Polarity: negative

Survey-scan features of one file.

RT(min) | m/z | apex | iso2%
14.05 | 113.927 | 1.1e1 | -
14.05 | 146.899 | 1.0e1 | -
14.05 | 653.283 | 8.1e0 | -
14.06 | 340.857 | 1.0e1 | -
14.06 | 158.892 | 8.9e0 | -
14.08 | 146.924 | 6.5e0 | -
14.11 | 114.937 | 1.3e1 | -
14.13 | 160.890 | 1.8e1 | -
14.13 | 1001.284 | 4.1e0 | -
14.15 | 161.894 | 1.1e1 | -
14.15 | 143.899 | 9.1e0 | -
14.16 | 136.893 | 7.1e0 | -
14.18 | 593.158 | 5.4e0 | -
14.20 | 653.258 | 8.9e0 | -
14.22 | 125.902 | 7.3e0 | -
14.23 | 164.895 | 1.1e1 | -
14.25 | 713.174 | 2.1e1 | -
14.25 | 926.222 | 1.2e1 | -
14.25 | 297.243 | 8.1e0 | -
14.27 | 154.944 | 1.0e1 | -
14.28 | 162.893 | 1.8e1 | -
14.30 | 483.274 | 2.1e1 | -
14.30 | 340.860 | 1.0e1 | -
14.33 | 118.930 | 1.1e1 | -
14.35 | 101.935 | 1.3e1 | -
14.35 | 137.011 | 6.3e0 | -
14.37 | 156.898 | 1.3e1 | -
14.39 | 117.929 | 2.4e1 | -
14.39 | 653.266 | 2.3e1 | -
14.39 | 146.900 | 7.6e0 | -
14.42 | 329.128 | 1.2e1 | -
14.44 | 159.893 | 1.7e1 | -
14.44 | 486.281 | 7.4e0 | -
14.45 | 162.891 | 2.1e1 | -
14.49 | 174.863 | 1.4e1 | -
14.49 | 114.938 | 9.8e0 | -
14.54 | 325.186 | 9.1e0 | -
14.54 | 169.882 | 6.1e0 | -
14.57 | 146.900 | 8.1e0 | -
14.61 | 134.894 | 1.2e1 | -
14.61 | 1001.263 | 1.0e1 | -
14.62 | 164.895 | 1.5e1 | -
14.66 | 144.923 | 2.4e1 | -
14.66 | 449.250 | 1.1e1 | -
14.68 | 125.926 | 1.1e1 | -
14.69 | 713.188 | 2.5e1 | -
14.69 | 379.151 | 1.6e1 | -
14.69 | 789.216 | 6.7e0 | -
14.71 | 162.895 | 2.4e1 | -
14.73 | 125.931 | 9.8e0 | -
14.73 | 199.849 | 7.7e0 | -
14.74 | 117.930 | 2.4e1 | -
14.74 | 279.236 | 1.7e1 | -
14.76 | 549.175 | 1.8e1 | -
14.79 | 144.919 | 2.5e1 | -
14.88 | 159.893 | 1.9e1 | -
14.93 | 174.867 | 1.2e1 | -
14.93 | 815.513 | 6.4e0 | -
14.98 | 134.892 | 1.5e1 | -
15.02 | 637.151 | 1.5e1 | -
15.02 | 125.900 | 8.1e0 | -
15.03 | 293.173 | 1.1e1 | -
15.03 | 102.934 | 1.0e1 | -
15.05 | 486.294 | 9.1e0 | -
15.07 | 164.895 | 1.2e1 | -
15.07 | 123.904 | 8.1e0 | -
15.08 | 169.878 | 8.7e0 | -
15.08 | 154.947 | 8.1e0 | -
15.12 | 134.894 | 1.5e1 | -
15.15 | 325.183 | 1.8e1 | -
15.15 | 200.853 | 7.1e0 | -
15.17 | 101.935 | 1.5e1 | -
15.17 | 144.894 | 9.9e0 | -
15.20 | 164.898 | 1.3e1 | -
15.22 | 125.930 | 1.5e1 | -
15.22 | 199.855 | 1.4e1 | -
15.24 | 114.935 | 2.2e1 | -
15.25 | 156.893 | 1.5e1 | -
15.25 | 216.859 | 1.4e1 | -
15.27 | 805.200 | 1.1e1 | -
15.29 | 172.957 | 7.1e0 | -
15.30 | 146.901 | 1.3e1 | -
15.32 | 118.927 | 1.8e1 | -
15.32 | 789.227 | 1.5e1 | -
15.32 | 790.204 | 1.3e1 | -
15.36 | 485.290 | 2.3e1 | -
15.36 | 425.102 | 1.2e1 | -
15.37 | 1003.282 | 1.3e1 | -
15.37 | 806.209 | 1.2e1 | -
15.37 | 486.305 | 9.8e0 | -
15.39 | 161.893 | 1.8e1 | -
15.39 | 425.260 | 8.1e0 | -
15.41 | 164.896 | 1.4e1 | -
15.41 | 146.897 | 1.3e1 | -
15.42 | 982.253 | 6.1e0 | -
15.44 | 238.869 | 9.2e0 | -
15.47 | 154.946 | 1.6e1 | -
15.53 | 169.876 | 1.2e1 | -
15.54 | 293.180 | 1.3e1 | -
15.56 | 789.216 | 2.4e1 | -
15.56 | 791.205 | 1.6e1 | -
15.56 | 118.932 | 1.5e1 | -
15.59 | 741.181 | 8.5e0 | -
15.59 | 136.890 | 6.1e0 | -
15.61 | 715.194 | 2.1e1 | -
15.61 | 199.855 | 1.4e1 | -
15.61 | 125.929 | 1.2e1 | -
15.63 | 1003.256 | 1.3e1 | -
15.63 | 593.149 | 8.1e0 | -
15.66 | 599.387 | 1.0e1 | -
15.68 | 638.148 | 1.4e1 | -
15.68 | 806.219 | 1.0e1 | -
15.68 | 154.946 | 1.0e1 | -
15.70 | 134.893 | 1.3e1 | -
15.70 | 123.903 | 9.1e0 | -
15.71 | 715.182 | 2.3e1 | -
15.73 | 716.165 | 1.2e1 | -
15.73 | 299.262 | 5.1e0 | -
15.75 | 146.903 | 9.5e0 | -
15.76 | 146.899 | 1.3e1 | -
15.78 | 1072.161 | 7.1e0 | -
15.78 | 517.133 | 6.1e0 | -
15.78 | 975.177 | 5.1e0 | -
15.80 | 159.893 | 1.1e1 | -
15.81 | 789.219 | 2.4e1 | -
15.81 | 114.935 | 2.3e1 | -
15.81 | 144.925 | 1.8e1 | -
15.81 | 125.930 | 1.2e1 | -
15.83 | 158.900 | 1.3e1 | -
15.83 | 770.222 | 6.1e0 | -
15.85 | 381.176 | 7.1e0 | -
15.87 | 691.551 | 6.2e0 | -
15.90 | 1002.263 | 1.6e1 | -
15.90 | 593.165 | 9.1e0 | -
15.92 | 368.976 | 1.5e1 | -
15.93 | 790.237 | 1.2e1 | -
15.93 | 168.995 | 7.1e0 | -
15.95 | 665.133 | 9.1e0 | -
15.97 | 169.877 | 1.0e1 | -
15.97 | 577.150 | 9.1e0 | -
15.97 | 164.896 | 7.1e0 | -
16.00 | 481.438 | 7.1e0 | -
16.02 | 156.899 | 1.0e1 | -
16.02 | 791.238 | 6.8e0 | -
16.02 | 1004.242 | 5.8e0 | -
16.04 | 593.155 | 9.1e0 | -
16.04 | 355.160 | 9.1e0 | -
16.04 | 125.900 | 7.1e0 | -
16.04 | 627.421 | 7.1e0 | -
16.05 | 1002.260 | 1.2e1 | -
16.05 | 197.859 | 4.1e0 | -
16.07 | 169.877 | 1.0e1 | -
16.07 | 780.961 | 4.1e0 | -
16.09 | 924.252 | 4.1e0 | -
16.10 | 114.935 | 1.8e1 | -
16.14 | 132.924 | 1.5e1 | -
16.14 | 123.904 | 8.1e0 | -
16.14 | 117.047 | 4.2e0 | -
16.15 | 183.860 | 4.1e0 | -
16.17 | 425.103 | 1.0e1 | -
16.17 | 101.052 | 4.1e0 | -
16.17 | 117.017 | 4.1e0 | -
16.19 | 485.285 | 1.9e1 | -
16.19 | 102.934 | 1.0e1 | -
16.21 | 691.542 | 7.1e0 | -
16.21 | 833.177 | 4.1e0 | -
16.22 | 791.223 | 6.8e0 | -
16.22 | 501.146 | 6.1e0 | -
16.22 | 326.191 | 4.1e0 | -
16.26 | 1025.159 | 5.1e0 | -
16.29 | 216.852 | 1.3e1 | -
16.29 | 948.270 | 4.1e0 | -
16.32 | 134.898 | 1.8e1 | -
16.32 | 425.360 | 8.6e0 | -
16.32 | 128.035 | 6.1e0 | -
16.34 | 132.923 | 1.9e1 | -
16.34 | 234.822 | 1.2e1 | -
16.34 | 789.211 | 1.1e1 | -
16.34 | 117.065 | 5.1e0 | -
16.36 | 691.534 | 9.1e0 | -
16.36 | 234.815 | 9.1e0 | -
16.36 | 492.111 | 3.0e0 | -
16.38 | 116.095 | 1.5e1 | -
16.38 | 218.826 | 1.2e1 | -
16.38 | 168.986 | 9.1e0 | -
16.38 | 125.901 | 5.1e0 | -
16.38 | 174.871 | 4.1e0 | -
16.41 | 117.737 | 8.1e0 | -
16.43 | 325.191 | 2.3e1 | -
16.43 | 168.990 | 9.1e0 | -
16.44 | 162.896 | 7.3e0 | -
16.44 | 101.102 | 6.1e0 | -
16.46 | 118.929 | 1.5e1 | -
16.46 | 927.231 | 8.1e0 | -
16.46 | 384.704 | 5.1e0 | -
16.49 | 234.814 | 1.1e1 | -
16.49 | 116.662 | 7.1e0 | -
16.49 | 1071.174 | 7.1e0 | -
16.51 | 132.994 | 1.2e1 | -
16.51 | 114.933 | 1.2e1 | -
16.51 | 150.891 | 3.0e0 | -
16.51 | 113.541 | 3.0e0 | -
16.55 | 132.925 | 2.1e1 | -
16.55 | 184.862 | 1.5e1 | -
16.55 | 283.783 | 8.5e0 | -
16.55 | 117.067 | 6.1e0 | -
16.55 | 593.164 | 4.1e0 | -
16.56 | 284.787 | 6.1e0 | -
16.56 | 318.977 | 6.1e0 | -
16.58 | 116.405 | 4.8e0 | -
16.58 | 113.769 | 4.7e0 | -
16.58 | 100.896 | 4.1e0 | -
16.58 | 154.945 | 3.0e0 | -
16.58 | 982.237 | 2.0e0 | -
16.60 | 116.673 | 5.2e0 | -
16.60 | 518.960 | 5.1e0 | -
16.61 | 117.127 | 5.1e0 | -
16.61 | 125.898 | 3.0e0 | -
16.61 | 176.850 | 3.0e0 | -
16.63 | 144.925 | 1.9e1 | -
16.65 | 383.707 | 1.1e1 | -
16.65 | 113.990 | 1.0e1 | -
16.65 | 467.408 | 4.1e0 | -
16.68 | 202.858 | 1.2e1 | -
16.68 | 116.413 | 5.4e0 | -
16.68 | 117.020 | 4.1e0 | -
16.70 | 198.861 | 1.1e1 | -
16.70 | 116.493 | 5.1e0 | -
16.70 | 128.025 | 5.1e0 | -
16.70 | 100.841 | 4.1e0 | -
16.70 | 118.328 | 2.0e0 | -
16.72 | 116.090 | 1.3e1 | -
16.72 | 185.866 | 3.6e0 | -
16.73 | 118.927 | 1.3e1 | -
16.73 | 369.301 | 6.1e0 | -
16.75 | 201.855 | 1.3e1 | -
16.75 | 101.184 | 3.0e0 | -
16.75 | 381.713 | 3.0e0 | -
16.77 | 293.178 | 1.5e1 | -
16.77 | 136.889 | 5.1e0 | -
16.77 | 947.179 | 3.0e0 | -
16.80 | 1001.245 | 5.1e0 | -
16.80 | 101.415 | 4.1e0 | -
16.82 | 114.934 | 1.5e1 | -
16.82 | 167.875 | 9.1e0 | -
16.84 | 137.018 | 4.1e0 | -
16.85 | 144.924 | 2.2e1 | -
16.85 | 166.995 | 5.1e0 | -
16.85 | 115.751 | 5.1e0 | -
16.85 | 117.088 | 4.1e0 | -
16.85 | 117.233 | 2.7e0 | -
16.87 | 117.032 | 9.6e0 | -
16.87 | 159.893 | 5.1e0 | -
16.89 | 142.886 | 4.1e0 | -
16.89 | 173.086 | 4.1e0 | -
16.89 | 119.920 | 3.0e0 | -
16.90 | 116.759 | 6.4e0 | -
16.90 | 101.713 | 3.2e0 | -
16.92 | 114.937 | 1.3e1 | -
16.92 | 133.926 | 5.1e0 | -
16.94 | 368.981 | 1.0e1 | -
16.94 | 233.163 | 3.0e0 | -
16.94 | 117.290 | 3.0e0 | -
16.95 | 198.867 | 9.9e0 | -
16.95 | 117.176 | 5.0e0 | -
16.97 | 178.846 | 1.6e1 | -
16.97 | 102.933 | 1.1e1 | -
16.97 | 100.691 | 4.1e0 | -
16.97 | 185.859 | 2.0e0 | -
16.97 | 113.874 | 2.0e0 | -
16.99 | 167.877 | 8.3e0 | -
16.99 | 202.853 | 5.6e0 | -
16.99 | 111.012 | 3.0e0 | -
17.01 | 927.239 | 8.4e0 | -
17.01 | 121.028 | 3.0e0 | -
17.02 | 184.864 | 1.2e1 | -
17.02 | 116.093 | 1.0e1 | -
17.06 | 713.179 | 1.5e1 | -
17.06 | 137.025 | 4.1e0 | -
17.06 | 491.349 | 3.0e0 | -
17.07 | 118.925 | 8.1e0 | -
17.07 | 116.636 | 6.1e0 | -
17.07 | 113.723 | 4.1e0 | -
17.07 | 234.826 | 4.1e0 | -
17.07 | 716.491 | 2.0e0 | -
17.09 | 233.163 | 3.0e0 | -
17.11 | 199.847 | 2.2e1 | -
17.11 | 397.226 | 1.3e1 | -
17.11 | 134.896 | 1.0e1 | -
17.12 | 118.929 | 1.2e1 | -
17.12 | 135.897 | 4.1e0 | -
17.12 | 180.841 | 4.1e0 | -
17.14 | 169.880 | 1.0e1 | -
17.14 | 116.805 | 6.7e0 | -
17.16 | 132.923 | 1.6e1 | -
17.16 | 325.180 | 1.3e1 | -
17.16 | 115.832 | 6.1e0 | -
17.18 | 116.188 | 2.1e1 | -
17.18 | 115.857 | 7.1e0 | -
17.18 | 716.189 | 2.0e0 | -
17.19 | 459.363 | 3.0e0 | -
17.21 | 168.993 | 9.1e0 | -
17.23 | 133.917 | 2.0e0 | -
17.24 | 178.840 | 8.1e0 | -
17.24 | 425.097 | 6.0e0 | -
17.26 | 113.992 | 9.1e0 | -
17.28 | 166.997 | 6.1e0 | -
17.29 | 184.867 | 1.3e1 | -
17.29 | 337.205 | 5.1e0 | -
17.31 | 102.932 | 1.2e1 | -
17.31 | 113.533 | 3.0e0 | -
17.33 | 116.099 | 8.1e0 | -
17.33 | 114.937 | 7.1e0 | -
17.35 | 113.886 | 4.1e0 | -
17.35 | 118.993 | 4.1e0 | -
17.35 | 449.306 | 3.0e0 | -
17.36 | 125.929 | 6.1e0 | -
17.36 | 128.039 | 5.1e0 | -
17.36 | 111.006 | 3.3e0 | -
17.36 | 100.886 | 3.0e0 | -
17.36 | 117.247 | 3.0e0 | -
17.38 | 599.387 | 2.0e0 | -
17.40 | 178.842 | 1.0e1 | -
17.40 | 116.601 | 6.1e0 | -
17.40 | 160.903 | 3.0e0 | -
17.40 | 833.074 | 3.0e0 | -
17.41 | 118.926 | 1.3e1 | -
17.41 | 368.976 | 1.1e1 | -
17.43 | 101.935 | 2.3e1 | -
17.43 | 169.878 | 8.1e0 | -
17.45 | 128.035 | 5.2e0 | -
17.45 | 117.285 | 3.0e0 | -
17.46 | 268.980 | 5.6e0 | -
17.46 | 101.800 | 3.0e0 | -
17.46 | 115.039 | 3.0e0 | -
17.48 | 113.989 | 1.2e1 | -
17.50 | 113.252 | 5.1e0 | -
17.50 | 117.271 | 3.0e0 | -
17.50 | 193.046 | 3.0e0 | -
17.50 | 101.099 | 2.0e0 | -
17.52 | 178.837 | 6.5e0 | -
17.52 | 115.001 | 6.1e0 | -
17.53 | 294.183 | 1.3e1 | -
17.53 | 114.933 | 9.1e0 | -
17.53 | 180.845 | 4.1e0 | -
17.55 | 117.369 | 4.1e0 | -
17.57 | 125.934 | 7.1e0 | -
17.58 | 199.847 | 1.1e1 | -
17.58 | 132.927 | 1.0e1 | -
17.62 | 101.933 | 2.3e1 | -
17.62 | 168.986 | 8.1e0 | -
17.62 | 518.976 | 6.1e0 | -
17.63 | 169.878 | 1.1e1 | -
17.63 | 167.878 | 9.1e0 | -
17.65 | 117.924 | 2.2e1 | -
17.67 | 713.180 | 1.3e1 | -
17.69 | 830.833 | 2.0e1 | -
17.69 | 114.937 | 1.9e1 | -
17.69 | 486.287 | 9.1e0 | -
17.70 | 626.879 | 2.3e1 | -
17.72 | 144.922 | 2.5e1 | -
17.72 | 422.914 | 1.3e1 | -
17.72 | 789.206 | 9.1e0 | -
17.74 | 648.881 | 1.3e1 | -
17.86 | 618.669 | 2.5e1 | -
17.91 | 836.476 | 2.0e1 | -
17.92 | 738.561 | 1.6e1 | -
17.96 | 174.878 | 2.4e1 | -
17.96 | 845.478 | 2.3e1 | -
17.96 | 952.455 | 2.0e1 | -
17.97 | 775.563 | 2.4e1 | -
18.01 | 336.774 | 2.4e1 | -
18.04 | 145.900 | 2.4e1 | -
18.04 | 148.900 | 2.2e1 | -
18.04 | 192.888 | 2.0e1 | -
18.04 | 874.456 | 1.9e1 | -
18.04 | 786.511 | 1.9e1 | -
18.06 | 140.900 | 2.4e1 | -
18.06 | 406.716 | 2.2e1 | -
18.06 | 751.480 | 2.2e1 | -
18.06 | 408.711 | 2.1e1 | -
18.06 | 142.899 | 2.0e1 | -
18.06 | 233.815 | 1.7e1 | -
18.08 | 597.580 | 2.4e1 | -
18.08 | 478.679 | 2.3e1 | -
18.08 | 480.677 | 1.9e1 | -
18.11 | 187.890 | 2.2e1 | -
18.11 | 338.865 | 1.8e1 | -
18.13 | 735.487 | 2.4e1 | -
18.14 | 405.717 | 2.0e1 | -
18.14 | 259.825 | 1.8e1 | -
18.14 | 355.720 | 1.4e1 | -
18.16 | 215.830 | 2.2e1 | -
18.18 | 443.673 | 1.5e1 | -
18.20 | 356.719 | 2.2e1 | -
18.20 | 586.573 | 2.0e1 | -
18.21 | 552.596 | 1.1e1 | -
18.23 | 249.816 | 1.7e1 | -
18.25 | 712.548 | 2.4e1 | -
18.25 | 435.664 | 2.3e1 | -
